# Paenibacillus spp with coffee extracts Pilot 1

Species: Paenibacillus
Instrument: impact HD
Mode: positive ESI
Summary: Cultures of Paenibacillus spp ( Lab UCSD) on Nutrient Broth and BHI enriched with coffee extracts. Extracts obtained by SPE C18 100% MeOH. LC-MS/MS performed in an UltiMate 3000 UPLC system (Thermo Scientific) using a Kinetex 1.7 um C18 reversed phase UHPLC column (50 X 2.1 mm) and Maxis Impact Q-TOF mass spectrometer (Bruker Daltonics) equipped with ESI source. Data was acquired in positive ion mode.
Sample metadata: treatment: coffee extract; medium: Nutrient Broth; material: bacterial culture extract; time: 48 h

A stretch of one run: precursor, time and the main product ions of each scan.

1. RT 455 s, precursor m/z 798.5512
strong (>30%): 798.5482
medium (5-30%): 754.0035 754.2562 754.5076 754.7585 765.0109 765.2685 765.5178 765.7663 773.5258 773.8517 774.1942 774.5281 778.8632 779.1979 779.5323 779.7731 780.0280 780.2773 780.5229 783.5384 783.8743 784.2075
weak (<5%): 467.2996 745.1873 755.0140 764.2025 764.5290 774.8567 776.7611 777.9999 778.5184 784.5278 794.7955 795.5263 796.5366

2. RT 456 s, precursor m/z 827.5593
strong (>30%): 764.1912 764.5268 764.8582 765.1937 783.5385 783.8726 784.2085 784.5403 802.8845 803.2203 803.5565 803.8888 827.5593
medium (5-30%): 765.2629 765.5289 765.7653 773.8571 774.1985 779.5237 779.7792 782.8737 783.2064 784.8786 790.5279 790.7847 791.0288 791.2841 798.5536 802.2148 802.5477 804.2245 816.3030 825.0413 825.2814 825.5317 825.7772

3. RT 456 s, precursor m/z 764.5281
strong (>30%): 764.5275
weak (<5%): 117.0645 186.1070 351.2159 380.2375 389.2462 409.2602 438.2803 447.2838 467.3033 467.8073 496.3243 505.3319 525.3480 563.3732 583.3960 685.4352 728.4938 728.7453 728.9908 737.5097 744.2444 761.2894

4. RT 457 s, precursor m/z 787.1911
strong (>30%): 783.5397 783.8743 784.2090 784.5441
medium (5-30%): 764.1914 764.5269 764.8615 765.1971 784.8787
weak (<5%): 765.5282 783.2014 785.2114

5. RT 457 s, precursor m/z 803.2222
strong (>30%): 783.5391 783.8740 784.2079 784.5433 803.2220
medium (5-30%): 764.1878 764.5267 765.0149 765.2660 765.5134 765.7696 782.8670 783.2030 784.8748 790.5285 790.7851 791.0358 799.5491 801.5381
weak (<5%): 764.8607 766.0151 785.2088 791.5417 799.2190 799.8976

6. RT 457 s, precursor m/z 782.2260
strong (>30%): 764.1927 764.5283 764.8625 779.7776 780.0286 780.2756
medium (5-30%): 496.3267 743.4991 765.0167 765.1976 765.2654 765.5168 765.7665 766.0118 778.8709 779.2038 779.5277 780.5260
weak (<5%): 389.2428 438.2820 525.3483 583.3925 737.4987 740.0035 743.2491 766.2678 768.7756 769.0145 769.2721 778.5333 779.8649

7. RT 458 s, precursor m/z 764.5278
strong (>30%): 764.5276
weak (<5%): 117.0646 175.1121 380.2396 389.2462 409.2617 438.2821 438.7825 447.2891 467.3027 467.8115 496.3268 505.3290 524.3169 525.3411 554.3676 563.3754 621.4197 685.4396 686.4406 728.4941 728.9901 737.5099 739.5156 743.4991 744.5021 761.5112

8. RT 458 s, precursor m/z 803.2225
strong (>30%): 783.5394 783.8741 784.2087 784.5401 803.2220
medium (5-30%): 764.1924 765.0160 765.2642 765.5167 782.8675 783.2009 784.8779 790.7835 791.0324 799.5527 801.5378
weak (<5%): 764.5268 764.8593 765.7597 785.2103 790.5296 791.2913 799.2203

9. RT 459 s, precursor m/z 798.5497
strong (>30%): 798.5500
medium (5-30%): 754.0002 754.2607 754.5111 754.7552 765.2648 765.5157 773.5243 773.8563 774.1921 774.5209 779.5199 779.7756 780.0246 780.2750 780.5257 783.5334 783.8754 794.7866 795.5389
weak (<5%): 409.2630 647.3557 755.2560 758.2600 764.5162 764.8583 765.0026 765.7643 784.2086 784.5441 795.0273 795.7739 796.0083 796.5484

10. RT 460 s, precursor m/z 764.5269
strong (>30%): 764.5273
weak (<5%): 157.0798 313.1870 409.2642 438.2824 447.2860 467.3019 496.3250 554.3809 554.8697 563.3753 685.4363 719.4818 724.7469 728.4888 728.7436 728.9962 735.1133 735.3002 739.1801 743.7494 744.0104 747.0145 761.4904 761.7546 762.0117

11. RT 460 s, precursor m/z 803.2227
strong (>30%): 783.5400 783.8754 784.2095 803.2208
medium (5-30%): 764.5264 765.2697 765.5156 782.8685 783.2017 784.5447 784.8793 790.7820 791.0352 791.2834 799.5477 801.5352
weak (<5%): 764.1871 765.7652 785.2161 790.5237 799.2241 799.8947

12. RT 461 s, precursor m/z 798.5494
strong (>30%): 798.5496
medium (5-30%): 754.0076 754.2616 754.5062 754.7616 755.0170 765.0074 765.5157 773.5217 773.8575 774.1934 774.5293 778.8664 779.5233 779.7743 780.0260 780.2733 780.5231 783.5354 783.8677 784.2060 795.0359 795.2911 795.5342 796.5222
weak (<5%): 240.9508 254.9685 438.2787 764.8606 765.2585 766.0151 774.8594 780.7794 784.5389 794.7911 795.7664

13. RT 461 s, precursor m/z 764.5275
strong (>30%): 764.5272
weak (<5%): 157.0797 240.9510 351.2162 380.2430 389.2427 409.2582 429.2814 438.2848 447.2842 467.3011 496.3288 505.3311 525.3408 554.3710 685.4369 686.4420 719.8341 724.7562 728.4836 728.7456 728.9948 739.1863 743.4977 761.5026 761.7589 762.0159 762.5123

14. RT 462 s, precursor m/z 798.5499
strong (>30%): 798.5496
medium (5-30%): 647.3598 754.0140 754.2639 754.5085 754.7556 755.0126 765.5178 765.7668 773.5279 773.8581 774.1940 774.5265 779.5252 779.7715 780.0242 780.2767 780.5226 783.5327 783.8715 784.2095 795.0338 795.2827 796.0194
weak (<5%): 228.9661 447.2872 758.0173 758.2610 765.2642 769.2821 784.5532 794.5557 794.7834 795.5145 795.7554 796.5182

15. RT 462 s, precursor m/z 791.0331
strong (>30%): 764.5267 764.8607 765.1958 791.0285
medium (5-30%): 754.0070 754.2515 754.5078 764.1926 765.5291 765.8671 773.8560 779.7737 787.5347 788.5255 788.8633
weak (<5%): 172.9601 730.1689 754.7618 755.0085 776.2690 776.5234 776.7730 779.5210 780.0209 787.7751 788.0173 788.1982 788.7453

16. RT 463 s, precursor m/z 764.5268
strong (>30%): 764.5269
weak (<5%): 102.0994 172.9588 175.1111 186.1031 389.2426 409.2540 438.2848 447.2914 496.3215 497.2664 525.3417 563.3669 685.4398 686.4409 723.9866 728.7458 743.4955 743.7484 743.9983 744.8428 745.1893 746.3192 747.4970 761.2689 761.4272 761.5244 762.0541

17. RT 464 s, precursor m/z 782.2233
strong (>30%): 764.1929 764.5279 764.8577 779.5275 779.7753 780.0247 780.2745 780.5320
medium (5-30%): 389.2451 409.2585 438.2823 447.2874 467.3069 496.3257 525.3500 563.3738 583.3871 647.3680 743.2451 743.5023 743.7535 765.0202 765.1990 765.2695 765.5139 765.7689 766.0172 768.5179 769.0234 778.8711 779.2047

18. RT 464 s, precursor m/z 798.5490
strong (>30%): 798.5473
medium (5-30%): 117.0645 240.9516 647.3660 754.0085 754.2587 754.5091 754.7607 755.0122 765.0110 765.2662 765.5179 773.5225 773.8580 774.1899 779.5206 779.7766 780.0232 780.2749 780.5266 783.5357 783.8700 784.2056 795.5574
weak (<5%): 157.0796 648.3680 679.4662 739.1843 780.7799 784.5386 794.5400 794.7818 795.0242 796.0223 796.2657

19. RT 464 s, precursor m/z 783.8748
strong (>30%): 783.8740
medium (5-30%): 764.1927 764.5266
weak (<5%): 117.0644 409.2622 409.7608 438.2809 447.2881 467.3032 467.8049 525.3442 554.3705 621.4157 647.3643 737.5047 743.5085 743.7482 764.8588 765.0162 765.1920 765.2660 765.5173 765.7614 766.0137 768.5189 768.7752 769.0146 769.2670 780.0254 780.2760 780.5519 780.7747 781.0174 781.5037 781.5657 782.2885

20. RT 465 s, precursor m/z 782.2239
strong (>30%): 764.1887 764.5278 764.8580 765.5184 779.5217 779.7738 780.0255 780.2723 780.5524
medium (5-30%): 117.0645 233.1575 380.2394 389.2437 438.2814 447.2849 467.3052 496.3240 525.3457 583.3929 679.4614 737.4993 743.2471 743.5052 743.7476 765.0145 765.1911 765.2676 765.7576 766.0060 766.2692 769.0092 769.2640 778.8640

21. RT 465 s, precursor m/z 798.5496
strong (>30%): 798.5492
medium (5-30%): 175.1135 647.3618 648.3672 754.0071 754.2518 754.5089 754.7631 755.0142 765.0161 765.2793 765.5099 765.7714 773.5173 773.8615 774.1851 779.5237 779.7736 780.0264 780.2756 780.5219 783.5358 783.8768 784.2049 794.7834 795.0382 795.2919 795.5248 795.7607
weak (<5%): 496.3279 774.5367 780.7809 781.2664 781.4999 794.5450 796.5370

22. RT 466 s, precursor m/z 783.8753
strong (>30%): 783.8757
medium (5-30%): 764.1931
weak (<5%): 117.0648 175.1110 186.1032 389.2436 409.2644 438.2856 438.7868 447.2903 467.3017 496.3281 525.3475 554.3713 554.8646 612.4194 743.5027 764.5258 764.8608 765.0166 765.1956 765.2654 765.5214 765.7634 766.0206 768.5220 769.0169 769.2698 779.7751 780.0280 780.2759 780.5558 780.7756 781.0258 781.2478 781.5677

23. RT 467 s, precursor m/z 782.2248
strong (>30%): 764.1917 764.5269 764.8584 779.5276 779.7748 780.0272 780.2766 780.5586
medium (5-30%): 117.0638 175.1126 313.1880 389.2405 409.2631 438.2806 467.3046 496.3293 524.3227 525.8473 583.3896 737.5077 743.5007 765.2017 765.2693 765.5140 765.7654 766.0174 768.5164 769.0201 778.5331 778.8635 779.1972

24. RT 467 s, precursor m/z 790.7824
strong (>30%): 764.1918 764.5267 764.8599 765.1950 790.7838
medium (5-30%): 254.9696 743.7530 754.0040 754.2650 754.5124 754.7610 755.0045 765.5292 765.8631 773.5311 780.0273 787.2923 788.8738
weak (<5%): 240.9517 728.9971 739.1669 743.2535 743.5027 766.1959 768.5182 768.7720 776.0197 776.5187 779.5212 779.7781 787.7610 787.9973 788.1954 788.5420

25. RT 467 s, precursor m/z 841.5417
strong (>30%): 783.5400 783.8760 784.2090 784.5458
medium (5-30%): 784.8804 817.5619 817.9003 818.2318 827.3077 827.5515 838.3160 838.5653
weak (<5%): 764.5276 780.0255 782.8708 783.2043 785.2171 798.5502 801.7878 802.0385 805.0488 805.3029 827.0547 827.8101 838.0547 838.8145 839.0601

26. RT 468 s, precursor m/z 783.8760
strong (>30%): 783.8753
medium (5-30%): 780.5619
weak (<5%): 175.1115 186.1049 380.2402 389.2454 409.2596 438.2832 447.2877 467.3044 496.3252 524.3176 525.3510 538.3301 554.3726 563.3795 743.2535 743.5051 764.1951 764.5284 764.8640 765.0156 765.1985 765.2660 765.5204 765.7655 768.7626 769.0157 780.0255 780.2761 780.7791 781.0258 781.2631 781.5681 781.7460

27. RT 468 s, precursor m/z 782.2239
strong (>30%): 764.1905 779.5255 779.7777 780.0255 780.2774 780.5624
medium (5-30%): 186.1035 389.2447 409.2643 409.7652 438.2819 447.2892 467.3028 496.3240 524.3176 525.3449 538.3362 679.4580 743.2505 743.4955 764.5266 764.8631 765.0129 765.1927 765.2672 765.5200 765.7593 766.0176 769.0230 769.5201 778.8799 779.1990
weak (<5%): 505.3330 778.5397

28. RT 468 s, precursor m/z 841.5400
strong (>30%): 783.5403 783.8748 784.2091 784.5452
medium (5-30%): 784.8755 785.2129 817.5638 817.8999 818.2342 827.3093 827.5550 827.8045 838.3128 838.5593 839.0619
weak (<5%): 782.8710 783.2030 801.7866 805.3028 805.5399 818.5630 827.0584 838.0688

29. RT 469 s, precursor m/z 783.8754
strong (>30%): 783.8743
medium (5-30%): 780.5620
weak (<5%): 117.0654 175.1113 380.2396 409.2592 409.7610 438.2791 447.2855 467.3032 496.3262 524.3144 525.3477 554.3691 641.4357 737.5036 764.1942 764.5269 764.8598 765.1956 765.2622 765.5165 765.7623 766.0151 768.7681 769.0204 780.0251 780.2766 780.7759 781.0229 781.5035 781.5658 781.7488

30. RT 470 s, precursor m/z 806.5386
strong (>30%): 783.5391 783.8746 784.2088 784.5422 802.8864 803.2219 803.5566 803.8896
medium (5-30%): 784.8763 790.7807 802.5497 804.2258 804.5553
weak (<5%): 783.2032 785.2115 790.5279 791.0331

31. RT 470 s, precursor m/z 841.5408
strong (>30%): 783.5399 783.8751 784.2093 784.5416
medium (5-30%): 783.1993 784.8776 785.2057 817.5643 817.8992 818.2344 827.5551 838.5692
weak (<5%): 780.0260 798.5431 827.0501 827.3098 827.8064 838.0658 838.3139

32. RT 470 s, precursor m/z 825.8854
strong (>30%): 783.5400 783.8755 784.2075 802.8868 803.2230 803.5569 803.8889
medium (5-30%): 686.4409 764.1932 764.5271 764.8601 779.7734 780.0226 780.2740 784.5420 784.8797 790.5355 790.7811 791.0297 791.2840 791.5334 798.8889 802.2169 802.5518 804.2215 804.5541 805.2894 805.5458 805.7966 821.8949 822.2321 822.5669 822.9043 823.2347
weak (<5%): 779.5250 798.5561

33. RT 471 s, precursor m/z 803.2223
strong (>30%): 783.5402 783.8747 784.2093 803.2225
medium (5-30%): 784.5420 784.8795
weak (<5%): 783.2011 785.2162 790.7843 791.0317 799.5536 801.5366

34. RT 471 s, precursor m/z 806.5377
strong (>30%): 783.5411 783.8748 784.2100 784.5441 802.8864 803.2231 803.5562 803.8918
medium (5-30%): 784.8771 804.2242 804.5625
weak (<5%): 785.2111 790.5307 790.7794 791.0351 802.5504

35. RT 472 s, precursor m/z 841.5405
strong (>30%): 783.5402 783.8765 784.2083 784.5434
medium (5-30%): 784.8797 785.2105 817.5612 817.8988 827.3111 827.5551 838.3119
weak (<5%): 780.0266 802.8896 803.2224 818.2304 838.5613 839.0563 839.7911

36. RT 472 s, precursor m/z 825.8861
strong (>30%): 783.5383 783.8768 784.2091 802.8868 803.2216 803.5562 803.8910
medium (5-30%): 686.4440 764.5298 764.8722 779.5215 779.7771 780.0283 780.2798 784.5412 784.8789 790.5304 790.7813 791.2849 802.2151 802.5476 804.2283 804.5600 805.2982 805.5435 805.7933 821.8950 822.2333 822.5707 822.9033 823.2402 823.5707 824.2974
weak (<5%): 791.0306 802.9722 805.0477

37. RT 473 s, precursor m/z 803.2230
strong (>30%): 783.5400 783.8742 784.2098 803.2230
medium (5-30%): 784.5455 784.8776
weak (<5%): 783.1931 785.2151 790.7867 791.0349 799.5457 801.5359

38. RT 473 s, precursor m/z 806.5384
strong (>30%): 783.5391 783.8740 784.2094 802.8868 803.2221 803.5574 803.8903
medium (5-30%): 784.5433 784.8784 804.2267 804.5620
weak (<5%): 785.2120 790.5334 790.7831 791.0306 802.5464

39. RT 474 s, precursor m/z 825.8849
strong (>30%): 783.5392 783.8737 784.2098 802.8873 803.2221 803.5585 803.8907
medium (5-30%): 686.4426 764.5222 764.8586 779.5244 779.7729 780.0274 780.2767 780.5295 784.5417 784.8728 790.7807 791.0349 791.2864 798.8850 802.2149 802.5485 804.2290 804.5613 805.2953 805.5416 805.7910 821.9020 822.2350 822.5651 822.9045 823.2333
weak (<5%): 790.5305 806.0399 823.5671

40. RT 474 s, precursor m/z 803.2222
strong (>30%): 783.5396 783.8745 784.2092 803.2217
medium (5-30%): 784.5429 784.8781
weak (<5%): 785.2149 790.5367 790.7855 791.0352 799.5532 801.5407
